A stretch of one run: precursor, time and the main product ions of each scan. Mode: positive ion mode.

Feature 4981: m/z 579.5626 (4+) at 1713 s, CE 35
m/z (Th), abundance
514.481, 8
518.590, 12
526.017, 6
542.500, 11
546.905, 8
566.538, 7
570.940, 10
657.773, 6
685.121, 31
691.164, 44
692.032, 7
716.795, 10
718.646, 15
719.341, 5
722.790, 68
723.681, 8
728.912, 100
1917.926, 5
1933.031, 7
1982.027, 7
1991.266, 8
1999.780, 6

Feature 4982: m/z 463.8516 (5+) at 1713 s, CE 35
m/z (Th), abundance
494.031, 13
506.561, 10
514.027, 23
518.511, 50
534.729, 13
539.282, 89
542.260, 31
546.673, 60
651.995, 26
658.024, 57
674.740, 39
679.035, 16
684.911, 26
691.023, 88
1904.539, 27
1943.545, 29
1946.982, 18
1954.059, 10
1969.718, 12
1981.250, 22
1990.110, 14
1999.407, 100

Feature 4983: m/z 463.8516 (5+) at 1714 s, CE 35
m/z (Th), abundance
489.393, 11
493.702, 15
511.490, 12
513.954, 25
518.580, 59
530.499, 13
534.588, 19
539.378, 89
542.260, 48
546.743, 77
636.966, 12
651.850, 10
658.084, 60
674.671, 25
685.053, 48
691.096, 100
1852.331, 12
1876.430, 12
1912.107, 19
1941.460, 14
1986.052, 24
1995.498, 11

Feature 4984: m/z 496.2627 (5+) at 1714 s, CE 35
m/z (Th), abundance
485.723, 6
554.567, 11
559.035, 44
575.344, 11
579.877, 23
582.873, 20
587.414, 51
705.914, 7
712.147, 16
728.567, 10
738.992, 7
745.032, 29
1853.408, 7
1956.173, 6
1957.302, 7
1969.762, 24
1978.141, 27
1981.245, 25
1986.929, 49
1988.590, 100
1989.415, 17
1999.805, 51

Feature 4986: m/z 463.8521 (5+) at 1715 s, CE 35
m/z (Th), abundance
453.223, 10
493.838, 21
514.105, 15
518.610, 33
534.890, 13
539.434, 100
542.237, 23
546.799, 49
657.928, 39
674.687, 30
679.020, 10
685.045, 22
691.131, 63
1881.185, 9
1919.189, 16
1920.073, 28
1936.176, 18
1952.973, 10
1963.935, 12
1973.933, 14
1986.522, 50
1997.387, 11

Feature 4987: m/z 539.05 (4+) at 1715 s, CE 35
m/z (Th), abundance
478.032, 8
501.771, 6
506.274, 11
604.019, 9
631.091, 25
637.080, 55
656.787, 8
662.887, 9
668.803, 46
674.743, 100
1730.585, 6
1848.587, 10
1871.818, 25
1874.372, 6
1884.691, 30
1906.083, 8
1930.039, 21
1937.155, 25
1981.501, 11
1995.679, 29
1997.594, 14
1998.377, 32

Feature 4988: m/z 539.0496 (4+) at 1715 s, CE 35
m/z (Th), abundance
478.048, 13
501.765, 12
525.856, 6
604.017, 7
630.966, 18
636.921, 54
646.660, 5
656.841, 12
662.698, 8
668.701, 44
674.688, 100
1949.769, 9
1950.511, 5
1959.583, 7
1966.564, 5
1967.804, 5
1977.310, 4
1980.006, 6
1983.277, 10
1988.934, 8
1991.545, 5
1994.894, 8

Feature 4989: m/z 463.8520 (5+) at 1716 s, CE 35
m/z (Th), abundance
493.843, 17
518.404, 48
534.861, 27
539.305, 85
542.220, 21
546.813, 43
636.926, 17
657.943, 29
684.951, 36
690.986, 98
1841.408, 17
1907.587, 31
1909.939, 20
1939.531, 17
1943.678, 17
1950.444, 70
1955.323, 33
1972.998, 24
1980.114, 66
1987.505, 100
1992.867, 18
1999.331, 18

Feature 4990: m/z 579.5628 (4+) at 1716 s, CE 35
m/z (Th), abundance
518.559, 9
542.221, 12
546.607, 6
566.281, 8
570.868, 11
674.723, 7
684.913, 17
685.579, 17
691.002, 38
691.750, 17
710.652, 7
716.621, 16
718.844, 34
722.843, 76
723.862, 12
728.896, 100
1855.581, 10
1860.810, 7
1932.767, 9
1941.760, 31
1949.496, 8
1970.705, 13

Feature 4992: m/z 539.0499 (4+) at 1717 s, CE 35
m/z (Th), abundance
478.149, 20
501.801, 5
506.201, 14
525.421, 5
530.429, 5
604.064, 11
631.037, 17
636.957, 47
637.728, 8
656.742, 6
662.503, 9
663.188, 7
668.793, 42
674.843, 100
1729.193, 8
1873.838, 19
1896.418, 38
1916.236, 38
1968.662, 6
1977.694, 34
1987.072, 5
1998.545, 5

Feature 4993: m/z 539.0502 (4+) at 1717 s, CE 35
m/z (Th), abundance
478.043, 9
506.317, 13
604.051, 7
631.009, 16
636.970, 53
662.767, 7
668.692, 37
674.705, 100
1880.392, 7
1927.172, 6
1937.680, 42
1940.370, 9
1943.472, 16
1946.877, 7
1951.974, 12
1978.267, 25
1985.628, 15
1987.281, 9
1990.040, 8
1991.845, 12
1992.694, 45
1998.713, 6

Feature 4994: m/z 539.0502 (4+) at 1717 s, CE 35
m/z (Th), abundance
478.065, 8
501.905, 5
506.292, 10
525.847, 4
603.903, 8
625.043, 4
631.186, 16
636.622, 4
637.247, 44
656.836, 5
662.644, 7
668.811, 30
674.822, 100
1923.639, 4
1927.173, 11
1938.065, 13
1943.113, 4
1959.645, 6
1964.982, 15
1980.963, 5
1986.551, 6
1995.079, 4

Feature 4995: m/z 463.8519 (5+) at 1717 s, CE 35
m/z (Th), abundance
518.435, 31
534.917, 26
539.237, 87
542.332, 26
546.885, 78
657.917, 45
674.608, 24
685.107, 28
690.943, 74
1830.288, 62
1849.502, 32
1873.376, 20
1898.922, 52
1931.516, 92
1932.790, 65
1944.865, 41
1956.676, 64
1959.228, 26
1973.782, 69
1994.324, 100
1996.356, 39
1999.214, 35

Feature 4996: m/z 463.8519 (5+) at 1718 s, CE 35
m/z (Th), abundance
437.666, 6
453.097, 10
454.289, 6
494.001, 15
511.538, 13
514.120, 23
518.622, 48
534.910, 18
539.433, 95
542.362, 42
546.856, 78
637.156, 12
652.091, 16
658.062, 48
674.841, 25
679.117, 9
685.095, 38
691.146, 100
1889.962, 11
1980.574, 14
1998.632, 14
1999.961, 34

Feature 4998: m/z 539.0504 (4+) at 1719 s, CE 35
m/z (Th), abundance
478.025, 6
501.723, 3
506.313, 11
525.897, 3
530.425, 3
598.007, 3
604.060, 8
625.016, 3
631.123, 13
637.060, 57
656.836, 6
662.919, 5
668.789, 32
674.759, 100
675.626, 2
1903.094, 3
1954.245, 12
1963.633, 2
1975.883, 4
1978.984, 4
1991.395, 2
1994.340, 8

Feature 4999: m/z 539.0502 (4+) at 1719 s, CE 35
m/z (Th), abundance
477.916, 5
501.710, 5
506.331, 8
525.949, 3
597.722, 3
603.995, 9
618.967, 3
624.914, 3
630.956, 11
637.004, 54
656.658, 4
662.736, 5
668.716, 29
674.645, 100
1907.018, 3
1933.384, 4
1949.282, 4
1974.860, 7
1978.948, 5
1986.755, 2
1990.539, 4
1999.495, 2

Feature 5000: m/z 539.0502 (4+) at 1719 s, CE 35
m/z (Th), abundance
471.118, 3
478.110, 5
501.974, 3
506.295, 10
526.094, 6
530.715, 4
603.783, 5
604.416, 5
631.115, 12
637.086, 56
662.737, 5
668.887, 30
674.815, 100
675.619, 7
1934.407, 7
1952.214, 37
1953.561, 19
1981.019, 6
1988.265, 14
1989.280, 20
1992.209, 5
1995.726, 10

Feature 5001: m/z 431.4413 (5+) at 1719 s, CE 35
m/z (Th), abundance
413.994, 13
416.413, 22
420.950, 42
453.216, 21
474.215, 16
478.224, 36
506.369, 25
603.965, 28
624.856, 12
630.991, 21
637.140, 83
1871.278, 12
1933.002, 17
1936.636, 13
1939.244, 14
1942.285, 43
1962.198, 35
1979.752, 25
1991.066, 24
1993.669, 100
1996.169, 25
1997.412, 39

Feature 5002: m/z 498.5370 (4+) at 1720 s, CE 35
m/z (Th), abundance
437.555, 7
465.858, 8
550.063, 5
583.047, 44
620.774, 100
1868.160, 4
1896.397, 11
1903.905, 5
1905.335, 2
1915.133, 2
1941.750, 7
1956.806, 10
1982.576, 42
1985.384, 4
1992.168, 13

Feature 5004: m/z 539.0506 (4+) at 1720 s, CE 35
m/z (Th), abundance
478.013, 6
501.908, 6
506.461, 11
525.932, 4
530.310, 5
604.111, 7
625.149, 4
631.022, 9
636.627, 3
637.274, 43
656.801, 4
662.912, 5
668.876, 20
674.852, 100
1895.951, 7
1906.748, 7
1912.101, 8
1960.821, 4
1963.593, 6
1965.148, 4
1991.705, 14
1998.194, 20

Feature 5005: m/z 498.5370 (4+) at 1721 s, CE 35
m/z (Th), abundance
437.457, 5
465.755, 8
550.076, 6
583.153, 40
620.759, 100
1960.253, 2
1963.899, 3
1976.601, 2
1993.045, 4

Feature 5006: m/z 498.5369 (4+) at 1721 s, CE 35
m/z (Th), abundance
412.699, 2
437.530, 6
465.758, 10
549.982, 7
582.976, 57
614.980, 2
620.683, 100
1878.773, 5
1939.447, 3
1947.911, 3
1955.798, 3
1988.721, 2
1992.672, 5

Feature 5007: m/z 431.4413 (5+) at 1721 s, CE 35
m/z (Th), abundance
413.959, 11
416.471, 10
420.904, 66
448.867, 13
453.156, 26
473.505, 9
478.019, 44
506.322, 17
523.827, 10
530.501, 10
535.206, 19
598.267, 9
604.044, 73
625.259, 12
630.771, 11
631.386, 35
637.085, 100
1865.808, 17
1938.268, 17
1942.186, 10
1949.588, 13
1971.394, 9

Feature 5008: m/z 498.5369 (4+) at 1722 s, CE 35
m/z (Th), abundance
437.683, 7
465.856, 10
550.318, 5
583.194, 52
620.764, 100
621.871, 6
1898.474, 6
1910.715, 4
1935.384, 19
1942.333, 14
1950.507, 28
1951.780, 24
1962.854, 10
1975.717, 35
1979.946, 6
1981.316, 12
1983.563, 97
1985.349, 4
1987.691, 5
1988.690, 4
1989.839, 72
1991.236, 6

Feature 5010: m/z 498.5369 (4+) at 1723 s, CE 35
m/z (Th), abundance
437.568, 5
465.749, 7
550.211, 7
583.033, 53
620.796, 100
1880.347, 3
1899.929, 3
1922.443, 7
1949.015, 2
1954.179, 3
1978.285, 2
1991.012, 12

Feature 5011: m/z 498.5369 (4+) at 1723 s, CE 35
m/z (Th), abundance
437.434, 7
465.783, 5
550.000, 9
582.931, 46
583.746, 5
620.722, 100
1963.729, 8
1964.812, 5
1966.190, 8
1966.859, 6
1972.922, 2
1975.402, 10
1981.478, 7
1985.754, 3

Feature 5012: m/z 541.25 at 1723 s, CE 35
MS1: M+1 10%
m/z (Th), abundance
204.041, 56
366.926, 15
436.958, 13
459.114, 20
462.135, 20
472.945, 12
476.087, 16
484.278, 11
499.089, 31
505.057, 23
506.132, 11
507.488, 29
512.952, 29
520.216, 23
523.163, 25
524.098, 13
526.939, 34
527.603, 40
529.953, 27
531.305, 100
532.261, 66
535.675, 24

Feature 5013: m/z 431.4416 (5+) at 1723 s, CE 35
m/z (Th), abundance
416.596, 20
421.037, 42
453.301, 25
478.056, 36
501.685, 26
506.264, 27
535.082, 35
561.039, 20
598.160, 20
604.083, 83
625.286, 29
631.211, 45
637.089, 100
1902.903, 21
1931.297, 31
1950.650, 53
1953.222, 31
1978.709, 19
1986.495, 47
1988.864, 43
1994.860, 37
1997.449, 54

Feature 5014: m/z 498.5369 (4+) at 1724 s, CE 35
m/z (Th), abundance
437.466, 3
465.795, 6
549.801, 3
583.155, 40
620.840, 100
1831.028, 8
1890.323, 4
1909.151, 2
1942.362, 4
1954.613, 12
1955.986, 7
1972.514, 3
1986.093, 4

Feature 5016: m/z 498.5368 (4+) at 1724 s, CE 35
m/z (Th), abundance
437.410, 6
465.818, 11
550.001, 5
582.956, 51
620.707, 100
663.435, 2
1864.867, 9
1972.770, 4
1980.069, 3
1991.748, 8
1993.487, 4

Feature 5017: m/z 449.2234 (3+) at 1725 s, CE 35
m/z (Th), abundance
165.946, 8
286.202, 8
300.266, 12
365.243, 6
394.291, 10
422.100, 12
428.299, 61
473.993, 24
482.537, 7
491.366, 17
508.401, 26
509.068, 6
517.563, 24
573.586, 6
577.360, 16
582.139, 91
583.080, 8
591.124, 100
592.015, 7
599.440, 8
600.283, 8
747.353, 6

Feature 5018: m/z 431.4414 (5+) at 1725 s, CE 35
m/z (Th), abundance
413.929, 13
416.619, 15
420.905, 48
453.345, 25
474.207, 13
478.090, 49
501.765, 18
506.366, 25
526.089, 16
534.908, 16
561.111, 21
598.181, 17
604.007, 85
625.131, 20
631.080, 30
637.191, 100
1891.780, 13
1939.957, 13
1961.519, 19
1973.656, 36
1987.330, 13
1995.709, 22

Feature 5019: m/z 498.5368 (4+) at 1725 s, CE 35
m/z (Th), abundance
437.573, 6
465.726, 10
550.045, 7
583.141, 45
620.819, 100
1946.605, 9
1967.352, 8

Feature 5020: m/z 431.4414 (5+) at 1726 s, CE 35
m/z (Th), abundance
414.109, 6
420.953, 12
453.194, 6
474.223, 4
477.887, 5
604.002, 13
631.100, 10
637.015, 36
1890.113, 9
1955.413, 15
1959.509, 5
1971.423, 20
1977.169, 4
1980.359, 10
1981.895, 6
1984.670, 5
1985.633, 100
1993.865, 19
1995.454, 6
1996.378, 9
1997.958, 10
1998.830, 6

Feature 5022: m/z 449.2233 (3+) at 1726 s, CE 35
m/z (Th), abundance
166.067, 6
286.301, 10
300.235, 9
313.073, 8
365.248, 8
417.405, 7
422.092, 12
428.174, 60
460.046, 4
474.036, 19
482.571, 5
491.502, 14
508.504, 22
517.595, 25
568.322, 4
576.818, 7
582.125, 93
583.159, 8
591.134, 100
592.116, 6
599.524, 11
747.407, 7

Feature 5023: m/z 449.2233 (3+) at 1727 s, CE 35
m/z (Th), abundance
286.267, 9
300.327, 13
365.251, 7
417.663, 10
422.271, 7
428.138, 62
428.838, 10
437.696, 14
473.830, 16
474.484, 7
482.406, 6
491.588, 10
508.635, 34
517.405, 15
518.227, 9
577.237, 10
582.126, 75
582.896, 12
591.134, 100
591.956, 7
599.682, 8
747.549, 7

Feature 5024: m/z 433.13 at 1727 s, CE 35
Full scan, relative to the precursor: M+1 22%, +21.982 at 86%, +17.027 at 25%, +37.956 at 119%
m/z (Th), abundance
229.002, 8
271.140, 93
276.933, 9
286.201, 12
292.363, 9
336.846, 7
374.408, 14
375.969, 7
378.428, 10
382.065, 10
385.055, 6
388.120, 27
395.897, 7
397.129, 34
405.263, 7
411.795, 8
414.327, 22
415.260, 17
421.444, 100
423.656, 28
424.484, 24
426.388, 19

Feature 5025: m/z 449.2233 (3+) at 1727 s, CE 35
m/z (Th), abundance
166.008, 12
365.319, 6
417.648, 7
422.158, 13
428.144, 75
437.481, 6
443.411, 14
460.104, 6
473.859, 7
474.545, 7
482.404, 8
491.384, 26
492.173, 6
508.520, 23
517.281, 8
518.209, 7
577.215, 6
582.146, 69
583.037, 10
591.153, 100
591.950, 13
599.565, 9

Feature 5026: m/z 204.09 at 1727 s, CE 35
m/z (Th), abundance
83.947, 4
95.937, 11
113.999, 51
125.926, 34
126.926, 5
138.000, 22
143.903, 49
144.982, 7
149.888, 8
155.985, 14
162.148, 4
163.017, 7
167.917, 100
174.044, 2
185.975, 43
186.986, 7

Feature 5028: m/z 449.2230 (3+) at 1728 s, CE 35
m/z (Th), abundance
286.319, 7
300.238, 9
313.176, 5
365.340, 7
417.279, 7
422.235, 6
428.163, 61
437.391, 8
459.930, 5
474.010, 27
482.678, 9
491.565, 10
508.509, 22
517.597, 14
568.019, 7
577.109, 14
582.186, 66
583.129, 5
591.104, 100
592.237, 5
599.492, 7
600.259, 5

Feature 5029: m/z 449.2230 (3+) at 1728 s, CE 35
m/z (Th), abundance
166.065, 8
286.256, 8
300.174, 11
313.186, 6
365.224, 11
388.488, 9
417.518, 7
422.368, 7
428.245, 63
473.970, 19
482.519, 8
491.455, 26
492.313, 6
508.709, 25
517.365, 20
518.131, 10
577.231, 9
582.145, 100
583.085, 8
590.877, 74
591.624, 64
599.507, 10

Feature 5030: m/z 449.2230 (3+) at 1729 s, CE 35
m/z (Th), abundance
286.122, 6
300.309, 11
313.184, 6
365.265, 10
417.483, 8
422.118, 6
428.220, 68
443.443, 14
474.034, 13
482.592, 6
491.483, 13
508.415, 10
509.051, 13
517.600, 19
577.084, 15
582.098, 55
583.062, 11
591.143, 100
592.282, 7
599.479, 7
600.287, 5
747.429, 9

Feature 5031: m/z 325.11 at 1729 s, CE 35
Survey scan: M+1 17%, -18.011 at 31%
m/z (Th), abundance
212.086, 3
268.179, 100
269.262, 24
289.011, 3
307.002, 2
315.916, 3

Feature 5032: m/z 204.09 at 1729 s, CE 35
m/z (Th), abundance
84.907, 2
96.889, 4
113.989, 55
125.942, 38
126.994, 4
137.990, 16
143.973, 65
144.974, 8
150.082, 12
156.072, 30
162.034, 4
163.075, 7
167.906, 100
185.978, 59
187.070, 3

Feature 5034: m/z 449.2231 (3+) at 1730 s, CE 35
m/z (Th), abundance
166.088, 8
286.307, 11
300.285, 9
313.145, 6
365.239, 12
417.422, 7
422.218, 11
428.208, 70
437.473, 10
473.992, 25
482.437, 9
491.522, 16
508.582, 28
517.558, 16
568.246, 6
577.237, 14
582.140, 100
583.184, 9
591.146, 99
592.010, 13
599.597, 10
747.371, 6

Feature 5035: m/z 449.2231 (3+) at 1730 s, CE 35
m/z (Th), abundance
286.438, 10
300.265, 14
313.247, 10
365.365, 14
417.474, 10
422.054, 13
428.162, 69
428.917, 14
437.543, 8
443.401, 16
473.983, 23
482.547, 10
491.507, 21
508.545, 22
517.508, 27
577.031, 11
582.132, 100
583.033, 18
591.122, 98
592.059, 25
599.564, 13
747.442, 7

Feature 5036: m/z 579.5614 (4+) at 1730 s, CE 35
m/z (Th), abundance
542.346, 28
561.272, 30
568.099, 24
685.084, 71
691.042, 99
716.591, 39
718.717, 45
722.617, 94
728.716, 100
1866.129, 38
1940.325, 75
1946.131, 94
1948.879, 25
1956.802, 84
1966.148, 62
1968.604, 39
1969.836, 62
1978.006, 36
1979.593, 30
1980.364, 25
1984.980, 72
1992.446, 24

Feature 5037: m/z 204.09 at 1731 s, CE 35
m/z (Th), abundance
59.914, 2
84.014, 2
95.894, 10
96.961, 3
113.993, 46
125.986, 27
127.057, 7
138.050, 24
143.982, 61
145.042, 10
150.045, 6
156.041, 23
162.066, 7
163.046, 7
167.925, 100
180.879, 3
186.016, 60
187.110, 9

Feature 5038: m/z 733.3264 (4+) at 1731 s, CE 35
m/z (Th), abundance
684.285, 4
693.012, 8
712.727, 40
715.874, 20
720.229, 100
723.456, 5
1899.317, 5
1917.121, 21
1918.620, 86
1925.191, 5
1942.255, 13
1948.196, 13
1952.663, 7
1955.656, 8
1964.441, 12
1967.531, 11
1974.414, 10
1978.634, 17
1981.080, 10
1983.528, 10
1987.987, 5
1998.950, 22

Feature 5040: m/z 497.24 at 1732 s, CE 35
m/z (Th), abundance
166.026, 13
235.188, 9
313.238, 17
358.339, 20
372.445, 29
400.176, 8
436.767, 18
442.502, 9
443.348, 15
449.813, 12
459.899, 8
470.202, 28
474.308, 10
476.246, 100
478.758, 10
479.425, 10
482.236, 23
483.009, 11
484.705, 14
485.535, 89
488.002, 14
489.219, 24

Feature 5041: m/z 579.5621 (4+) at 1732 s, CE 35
m/z (Th), abundance
543.229, 10
546.757, 14
561.267, 11
566.263, 13
651.829, 10
658.155, 12
684.941, 29
691.050, 53
712.759, 10
716.600, 22
718.694, 14
722.833, 74
728.329, 15
728.955, 100
1829.911, 11
1879.662, 55
1913.423, 17
1948.942, 52
1955.026, 39
1959.822, 29
1969.451, 14
1991.547, 19

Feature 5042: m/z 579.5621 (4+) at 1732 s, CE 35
m/z (Th), abundance
513.940, 8
518.154, 11
542.292, 11
543.403, 9
546.882, 11
561.339, 23
566.355, 18
657.874, 9
684.968, 50
690.939, 57
710.788, 8
716.900, 15
718.684, 20
722.677, 100
728.695, 99
1906.817, 16
1946.560, 37
1959.167, 40
1972.249, 9
1977.667, 15
1984.006, 12
1991.780, 35

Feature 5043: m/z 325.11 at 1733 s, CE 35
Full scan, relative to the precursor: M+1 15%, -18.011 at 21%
m/z (Th), abundance
212.086, 3
258.991, 3
268.217, 100
269.182, 26
288.947, 10
307.086, 8

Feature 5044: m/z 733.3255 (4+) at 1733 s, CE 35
m/z (Th), abundance
688.159, 4
711.110, 3
712.758, 30
715.626, 3
716.503, 3
720.219, 36
1782.424, 3
1847.485, 4
1867.009, 13
1872.826, 6
1880.874, 5
1892.328, 11
1959.997, 6
1966.624, 4
1968.572, 5
1973.840, 3
1985.084, 7
1985.969, 5
1990.487, 17
1992.841, 100
1993.831, 35
1998.760, 4

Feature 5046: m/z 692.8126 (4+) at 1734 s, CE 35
m/z (Th), abundance
451.355, 14
668.277, 21
672.811, 48
677.177, 33
677.856, 12
679.895, 17
684.199, 73
769.164, 40
773.804, 13
829.088, 20
835.290, 34
862.817, 62
868.843, 100
1932.631, 38
1951.639, 15
1979.488, 12
1983.748, 26
1986.993, 15
1990.182, 14
1991.229, 25
1992.235, 19
1997.286, 28

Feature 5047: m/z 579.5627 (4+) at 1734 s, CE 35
m/z (Th), abundance
518.398, 14
561.324, 17
571.043, 14
684.826, 32
691.305, 48
716.820, 17
718.713, 26
722.937, 71
728.800, 100
1880.024, 37
1889.261, 48
1894.339, 17
1903.334, 90
1917.110, 56
1924.695, 40
1925.976, 24
1942.099, 15
1944.482, 28
1955.621, 15
1968.214, 33
1969.974, 18
1979.770, 44

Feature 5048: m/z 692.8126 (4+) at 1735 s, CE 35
m/z (Th), abundance
647.420, 22
656.424, 17
668.252, 23
672.753, 55
677.301, 50
684.348, 69
769.092, 36
773.756, 21
829.144, 25
835.469, 55
862.584, 34
863.416, 30
868.711, 100
869.535, 75
1815.832, 34
1875.157, 31
1966.617, 19
1967.754, 23
1977.302, 28
1982.422, 78
1989.881, 28
1996.710, 28

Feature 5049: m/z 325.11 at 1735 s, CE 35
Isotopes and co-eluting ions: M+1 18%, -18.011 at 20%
m/z (Th), abundance
212.064, 3
268.151, 100
269.129, 31
288.964, 4
307.110, 5

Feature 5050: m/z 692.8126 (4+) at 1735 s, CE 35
m/z (Th), abundance
672.656, 44
677.228, 43
677.913, 24
679.799, 16
684.341, 79
769.162, 41
829.437, 15
834.943, 23
835.838, 39
856.740, 15
863.234, 50
868.475, 36
869.202, 100
1825.784, 16
1879.266, 13
1911.021, 51
1918.252, 26
1922.400, 24
1943.831, 54
1981.923, 90
1992.986, 14
1996.083, 42

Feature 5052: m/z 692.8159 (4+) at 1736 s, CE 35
m/z (Th), abundance
651.757, 8
672.907, 25
678.017, 11
684.089, 35
769.180, 27
829.126, 9
835.073, 22
856.700, 9
862.813, 47
863.713, 13
868.915, 69
1894.735, 79
1901.871, 8
1909.313, 100
1949.052, 21
1961.429, 12
1971.919, 18
1973.040, 28
1986.262, 41
1988.995, 40
1993.304, 37
1995.619, 38

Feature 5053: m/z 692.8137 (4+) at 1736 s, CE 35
m/z (Th), abundance
647.614, 15
668.359, 19
672.819, 42
677.052, 16
677.868, 25
679.973, 25
684.210, 67
769.160, 25
773.811, 16
835.080, 20
835.721, 14
856.986, 12
862.931, 51
868.834, 100
869.621, 25
1913.364, 12
1930.065, 12
1932.698, 20
1952.679, 13
1958.315, 37
1987.962, 16
1992.675, 20

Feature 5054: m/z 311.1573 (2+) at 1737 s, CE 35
m/z (Th), abundance
254.186, 61
272.135, 2
284.168, 40
293.064, 100
302.115, 37

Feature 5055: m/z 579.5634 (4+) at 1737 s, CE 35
m/z (Th), abundance
525.693, 12
542.682, 21
561.227, 18
566.468, 12
570.294, 12
652.235, 11
684.921, 37
685.533, 11
691.129, 73
710.567, 19
716.978, 18
718.817, 40
722.859, 81
728.408, 56
729.023, 100
1788.587, 28
1847.899, 16
1920.327, 12
1975.721, 18
1981.451, 31
1983.736, 68
1987.907, 12

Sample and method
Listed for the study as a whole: food metagenome, blank sample
MS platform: LTQ-FT (Thermo Fisher Scientific)
Sample: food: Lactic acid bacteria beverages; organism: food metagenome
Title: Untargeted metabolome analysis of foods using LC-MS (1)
